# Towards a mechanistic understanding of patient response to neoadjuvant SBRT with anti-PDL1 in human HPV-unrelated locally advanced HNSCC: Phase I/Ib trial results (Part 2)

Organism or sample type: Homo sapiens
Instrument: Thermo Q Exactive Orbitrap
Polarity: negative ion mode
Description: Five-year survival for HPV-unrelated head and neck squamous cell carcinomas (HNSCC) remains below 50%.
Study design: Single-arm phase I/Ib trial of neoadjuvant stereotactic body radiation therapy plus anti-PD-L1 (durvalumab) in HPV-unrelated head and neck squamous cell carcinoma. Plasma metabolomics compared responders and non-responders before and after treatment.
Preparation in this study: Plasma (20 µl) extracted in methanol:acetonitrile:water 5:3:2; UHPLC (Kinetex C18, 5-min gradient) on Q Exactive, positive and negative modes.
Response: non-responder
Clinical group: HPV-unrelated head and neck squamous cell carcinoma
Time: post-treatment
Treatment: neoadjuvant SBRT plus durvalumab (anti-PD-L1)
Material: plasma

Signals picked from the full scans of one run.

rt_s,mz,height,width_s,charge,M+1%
48,258.942,4.6e5,3,-,-
48,232.965,2.8e5,3,-,-
49,190.954,6.8e5,5,1,2
49,162.959,4.8e5,5,-,-
49,228.931,3.2e5,4,-,-
52,134.893,5.7e5,4,-,-
52,180.066,5.7e5,2,1,9
53,130.086,2.7e6,3,1,7
55,276.799,5.3e5,10,-,-
55,670.721,3.0e5,6,1,12
55,702.732,2.4e5,5,1,12
55,680.750,1.2e6,11,1,15
55,696.745,8.1e5,6,1,14
55,634.744,6.4e5,6,1,13
61,126.903,9.8e7,9,-,-
61,440.860,7.9e6,9,1,10
61,568.772,7.4e6,5,1,10
61,398.849,2.6e6,4,1,8
61,526.761,2.5e6,5,1,7
61,312.948,1.3e6,5,1,9
61,458.871,9.4e5,9,1,10
61,612.762,3.5e5,5,1,12
62,586.783,5.6e5,9,1,11
62,486.865,3.0e5,10,1,11
62,502.860,2.4e5,6,1,12
62,400.865,2.4e5,6,1,11
62,380.714,2.1e6,5,-,-
63,742.720,2.4e5,5,1,17
63,298.807,2.2e5,55,-,-
64,158.977,3.3e5,11,1,11
64,172.993,2.5e5,12,-,-
66,146.960,7.9e5,41,-,-
67,96.968,3.3e5,23,-,-
67,94.979,2.3e5,37,-,-
75,129.054,6.1e5,17,1,6
75,134.893,4.7e5,39,-,-
77,100.998,3.0e5,2,-,-
80,203.092,1.6e6,11,1,9
80,164.071,6.3e5,17,-,-
102,83.024,2.0e6,18,1,3
102,103.013,1.3e6,18,-,-
102,112.984,1.2e6,7,-,-
102,312.823,7.5e5,55,-,-
102,68.013,4.4e5,15,-,-
102,98.023,4.0e5,14,1,3
102,99.019,3.9e5,45,-,-
102,115.050,3.8e5,39,1,4
102,113.034,3.5e5,15,1,5
102,92.024,3.0e5,46,1,4
102,86.023,2.6e5,18,-,-
102,75.007,2.6e5,54,-,-
102,85.003,2.4e5,43,-,-
103,82.028,3.0e5,16,-,-
103,170.118,5.3e6,2,1,9
103,121.028,1.1e6,2,1,7
103,165.065,4.6e5,1,-,-
103,271.070,4.3e5,1,-,-
103,109.039,4.2e5,17,-,-
103,217.107,3.0e5,2,-,-
103,91.029,2.8e5,9,-,-
103,263.103,2.2e5,2,-,-
104,203.082,9.6e6,1,1,12
104,331.140,6.4e6,1,1,17
104,172.990,2.4e6,1,1,6
104,353.121,2.4e5,1,-,-
104,231.123,1.1e8,1,1,12
104,212.002,2.3e6,1,-,-
104,179.057,1.9e6,1,1,8
104,224.061,1.2e6,1,2,23
104,83.049,7.8e5,1,-,-
104,215.128,5.8e5,1,1,8
104,397.150,5.4e5,1,1,21
104,267.100,4.3e5,1,-,-
104,256.155,3.2e5,2,-,-
104,253.108,3.0e5,1,-,-
104,188.951,2.7e5,1,-,-
104,464.258,2.6e5,1,-,-
104,153.018,2.5e5,1,-,-
104,289.082,2.4e5,1,-,-
104,359.171,2.8e6,1,1,18
104,309.101,4.2e5,1,1,14
104,178.066,2.3e5,2,-,-
104,263.628,2.2e5,2,-,-
105,187.006,3.0e7,1,1,7
105,212.979,3.2e5,2,-,-
105,107.048,2.7e5,1,-,-
105,254.623,2.6e5,1,2,45
105,415.124,2.6e5,2,1,21
105,116.927,1.4e6,28,-,-
105,168.988,7.2e5,2,-,-
105,157.086,6.2e5,2,1,8
105,261.134,3.4e5,3,-,-
105,270.171,2.4e5,2,-,-
106,174.955,2.6e6,2,-,-
106,255.630,4.2e5,1,-,-
106,146.960,2.9e5,2,-,-
106,115.075,2.5e5,4,1,9
106,245.049,1.6e6,2,-,-
106,188.971,1.2e6,5,1,5
106,202.987,7.4e5,4,1,4
